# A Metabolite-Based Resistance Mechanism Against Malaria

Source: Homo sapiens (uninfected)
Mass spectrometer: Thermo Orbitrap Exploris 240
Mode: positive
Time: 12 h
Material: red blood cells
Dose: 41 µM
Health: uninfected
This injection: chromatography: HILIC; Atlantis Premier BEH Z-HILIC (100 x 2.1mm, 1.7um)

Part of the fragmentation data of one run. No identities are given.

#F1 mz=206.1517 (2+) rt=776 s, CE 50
M/Z	RelativeIntensity [%]
58.0652	37
60.4304	19
63.3997	17
69.1030	22
70.0652	24
84.0806	33
93.7651	18
124.5953	17
127.1262	20
128.1566	19
206.1520	100
407.3086	22

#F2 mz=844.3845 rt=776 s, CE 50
M/Z	RelativeIntensity [%]
416.9702	97
597.0286	89
766.8849	100

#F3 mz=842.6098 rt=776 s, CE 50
M/Z	RelativeIntensity [%]
110.0713	100
163.6546	30
221.2152	28
228.4203	32
355.3437	29

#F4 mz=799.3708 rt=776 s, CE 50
M/Z	RelativeIntensity [%]
798.4110	100
1623.3236	84

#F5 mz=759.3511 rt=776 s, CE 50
M/Z	RelativeIntensity [%]
84.0805	97
110.0712	100
151.8946	60
385.4470	65

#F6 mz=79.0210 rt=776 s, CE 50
M/Z	RelativeIntensity [%]
63.9977	18
79.0211	100

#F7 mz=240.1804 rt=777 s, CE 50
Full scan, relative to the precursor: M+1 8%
M/Z	RelativeIntensity [%]
51.7529	91
58.0276	90
66.6280	100
103.6416	96
182.4691	87

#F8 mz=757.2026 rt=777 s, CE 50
M/Z	RelativeIntensity [%]
401.7044	92
406.6562	86
420.8703	81
585.0035	82
602.8450	97
638.2686	94
644.6249	90
655.4695	85
687.7502	84
696.5748	100
709.4046	78
726.1130	90

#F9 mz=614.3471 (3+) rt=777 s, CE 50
M/Z	RelativeIntensity [%]
223.6215	95
351.3911	91
627.3269	82
1089.0933	81
1105.9081	100
1133.0089	93
1297.5497	96

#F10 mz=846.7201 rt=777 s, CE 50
M/Z	RelativeIntensity [%]
1518.8723	90
2369.3677	100

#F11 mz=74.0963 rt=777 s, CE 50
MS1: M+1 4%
M/Z	RelativeIntensity [%]
46.0651	11
74.0964	100

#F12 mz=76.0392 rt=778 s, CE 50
M/Z	RelativeIntensity [%]
43.1717	58
52.1662	64
56.3325	71
67.3720	64
76.0394	100

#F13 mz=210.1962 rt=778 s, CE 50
M/Z	RelativeIntensity [%]
57.2629	87
69.7142	88
112.4247	100
118.4228	90
139.1215	99
187.9016	87

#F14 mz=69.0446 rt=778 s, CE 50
M/Z	RelativeIntensity [%]
50.6812	16
60.5876	19
69.0447	100

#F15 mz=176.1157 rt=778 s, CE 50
M/Z	RelativeIntensity [%]
45.9103	17
45.9129	16
60.0557	71
70.0651	82
71.0684	100
117.0741	29

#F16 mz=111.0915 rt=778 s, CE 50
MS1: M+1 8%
M/Z	RelativeIntensity [%]
70.0651	21
111.0916	100

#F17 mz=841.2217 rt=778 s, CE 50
M/Z	RelativeIntensity [%]
745.1801	100

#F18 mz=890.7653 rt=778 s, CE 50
M/Z	RelativeIntensity [%]
410.8351	98
464.5448	100
698.7750	95

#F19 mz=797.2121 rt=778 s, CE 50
M/Z	RelativeIntensity [%]
459.1811	100
510.3768	91

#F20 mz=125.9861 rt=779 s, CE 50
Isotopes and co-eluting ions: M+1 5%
M/Z	RelativeIntensity [%]
84.9598	26
108.0444	100

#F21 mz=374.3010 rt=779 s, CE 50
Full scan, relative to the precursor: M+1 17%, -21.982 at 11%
M/Z	RelativeIntensity [%]
56.9749	89
99.0855	100
143.1853	84
177.9176	100
296.9319	91

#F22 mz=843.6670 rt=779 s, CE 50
M/Z	RelativeIntensity [%]
3058.7717	100
4242.0239	100

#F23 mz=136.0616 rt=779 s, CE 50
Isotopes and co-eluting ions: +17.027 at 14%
M/Z	RelativeIntensity [%]
119.0356	10
136.0620	100

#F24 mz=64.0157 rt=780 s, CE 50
M/Z	RelativeIntensity [%]
42.5482	100
43.0117	83
43.8644	90
44.3220	86
46.2193	93
46.9707	99
47.5692	86
49.6655	96
50.5551	100
53.2582	99
54.2888	96
57.0425	80
57.4290	97
58.8739	95
59.4664	87
60.5175	88
61.6561	95

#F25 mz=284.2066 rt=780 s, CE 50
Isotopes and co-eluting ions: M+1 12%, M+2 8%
M/Z	RelativeIntensity [%]
53.4641	99
76.0218	93
88.3987	100
104.4066	84
128.2984	77

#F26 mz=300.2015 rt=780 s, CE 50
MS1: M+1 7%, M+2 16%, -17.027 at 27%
M/Z	RelativeIntensity [%]
64.6903	100
92.9863	82
132.3846	83
147.9858	97
234.0718	94

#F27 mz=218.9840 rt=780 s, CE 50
M/Z	RelativeIntensity [%]
52.6650	98
64.8856	99
90.9577	100
121.5442	100
158.9443	90

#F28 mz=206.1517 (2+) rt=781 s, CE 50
M/Z	RelativeIntensity [%]
84.0809	27
111.6648	17
116.0525	18
206.1530	100
328.0979	18

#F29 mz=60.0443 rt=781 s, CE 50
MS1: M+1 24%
M/Z	RelativeIntensity [%]
41.4702	1
42.0338	3
43.0178	39
60.0444	100

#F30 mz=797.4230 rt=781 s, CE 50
M/Z	RelativeIntensity [%]
462.7284	90
654.3545	90
792.3295	100

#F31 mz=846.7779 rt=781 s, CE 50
M/Z	RelativeIntensity [%]
110.0716	100
120.0810	27
445.2178	21
512.8148	28

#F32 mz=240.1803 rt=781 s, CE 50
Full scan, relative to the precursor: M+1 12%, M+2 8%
M/Z	RelativeIntensity [%]
68.1227	89
77.1720	94
93.2671	95
98.3018	88
123.4716	85
126.5819	80
127.3559	100
130.8837	89

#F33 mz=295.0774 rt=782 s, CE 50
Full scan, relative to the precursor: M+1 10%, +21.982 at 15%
M/Z	RelativeIntensity [%]
54.5766	74
60.4735	84
66.3836	82
92.1144	80
93.6946	83
108.2944	100
263.9595	100
287.2976	90

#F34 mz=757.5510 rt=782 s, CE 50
M/Z	RelativeIntensity [%]
83.0606	26
84.0809	81
86.0963	56
110.0715	100
120.0810	39
129.1023	64

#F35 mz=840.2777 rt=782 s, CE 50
M/Z	RelativeIntensity [%]
110.0717	100
349.2257	39
523.6851	43
733.8987	50

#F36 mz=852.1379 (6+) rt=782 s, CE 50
M/Z	RelativeIntensity [%]
431.6083	72
843.6388	71
926.4392	70
1131.1121	78
1555.4550	73
5096.4741	100

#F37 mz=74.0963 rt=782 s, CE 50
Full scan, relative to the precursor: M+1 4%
M/Z	RelativeIntensity [%]
46.0651	10
74.0964	100

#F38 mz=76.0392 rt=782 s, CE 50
M/Z	RelativeIntensity [%]
62.2705	75
76.0390	100

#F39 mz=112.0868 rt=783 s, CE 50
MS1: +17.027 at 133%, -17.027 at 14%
M/Z	RelativeIntensity [%]
70.0651	100
112.0875	10

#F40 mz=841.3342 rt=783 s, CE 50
M/Z	RelativeIntensity [%]
561.1927	53
589.3608	51
654.3594	100
656.3611	54
767.4452	65
835.5731	90

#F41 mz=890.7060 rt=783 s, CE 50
M/Z	RelativeIntensity [%]
454.5730	68
654.3604	100
654.6637	69
786.4380	70
788.6345	79

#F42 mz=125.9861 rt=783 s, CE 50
M/Z	RelativeIntensity [%]
64.9432	21
84.9603	26
95.1155	22
108.0447	100

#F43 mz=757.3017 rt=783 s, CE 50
M/Z	RelativeIntensity [%]
417.5350	81
426.0011	87
432.0875	73
469.6309	78
499.3518	79
501.2836	99
619.9595	95
645.2906	100
659.4225	89
662.3735	76
742.7408	78

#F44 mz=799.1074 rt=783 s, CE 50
M/Z	RelativeIntensity [%]
84.0805	53
86.0963	62
94.9976	27
110.0712	100
120.0806	36
129.1023	31
149.0453	27
324.7559	33

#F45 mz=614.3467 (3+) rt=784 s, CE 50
M/Z	RelativeIntensity [%]
161.5727	87
193.8504	80
221.1478	87
260.7560	91
451.1188	94
467.7657	100

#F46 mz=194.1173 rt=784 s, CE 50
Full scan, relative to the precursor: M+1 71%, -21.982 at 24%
M/Z	RelativeIntensity [%]
58.0650	34
107.0493	28
135.0440	100
189.1006	7
194.1172	69

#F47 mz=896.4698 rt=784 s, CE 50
M/Z	RelativeIntensity [%]
110.0711	100
120.0812	37
129.1024	27
203.0944	11

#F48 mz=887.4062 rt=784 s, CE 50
M/Z	RelativeIntensity [%]
107.1418	70
112.1909	71
144.6803	76
228.4227	100
251.6515	68
490.1686	79

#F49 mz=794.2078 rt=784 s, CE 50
M/Z	RelativeIntensity [%]
84.2788	100
92.7876	79
292.7500	90

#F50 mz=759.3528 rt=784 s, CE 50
M/Z	RelativeIntensity [%]
84.0807	91
86.0961	36
110.0714	100
129.1025	31
351.2737	43

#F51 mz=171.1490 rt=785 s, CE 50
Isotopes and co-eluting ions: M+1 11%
M/Z	RelativeIntensity [%]
46.0650	100
55.0543	27
72.0444	65
89.0706	30
171.1507	52

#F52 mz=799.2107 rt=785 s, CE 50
M/Z	RelativeIntensity [%]
84.0808	78
86.0964	45
88.9598	30
110.0715	100
120.0811	57
532.0972	28

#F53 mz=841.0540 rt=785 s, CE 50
M/Z	RelativeIntensity [%]
525.2401	97
563.5836	100

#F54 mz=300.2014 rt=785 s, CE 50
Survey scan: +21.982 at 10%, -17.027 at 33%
M/Z	RelativeIntensity [%]
62.4520	90
64.8922	89
68.2936	87
96.8842	88
97.2486	89
113.8324	87
192.2535	100
247.9148	93

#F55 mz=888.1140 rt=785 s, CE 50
M/Z	RelativeIntensity [%]
131.0060	100
149.1719	96
158.9945	95
493.4791	100

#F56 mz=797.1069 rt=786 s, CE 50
M/Z	RelativeIntensity [%]
446.4905	100

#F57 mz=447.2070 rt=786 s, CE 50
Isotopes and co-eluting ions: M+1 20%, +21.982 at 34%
M/Z	RelativeIntensity [%]
168.9640	78
182.9517	97
355.7222	80
391.8453	100

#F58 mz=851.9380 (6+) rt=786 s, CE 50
M/Z	RelativeIntensity [%]
413.6916	73
496.0913	69
630.2690	75
950.3462	69
1005.1942	73
1089.5474	73
1124.9462	69
1194.1022	71
1272.5322	73
1293.0166	70
1364.6248	70
1544.9075	69
2760.3982	84
2996.6299	91
3469.4536	84
3729.1379	78
3811.6687	78
3897.2439	92
4646.7148	100
4740.7607	75
4953.2158	83
4966.4907	86

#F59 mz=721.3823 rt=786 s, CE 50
M/Z	RelativeIntensity [%]
441.0257	100

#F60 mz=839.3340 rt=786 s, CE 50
M/Z	RelativeIntensity [%]
139.9206	85
178.8993	100
198.1659	89
218.7482	91
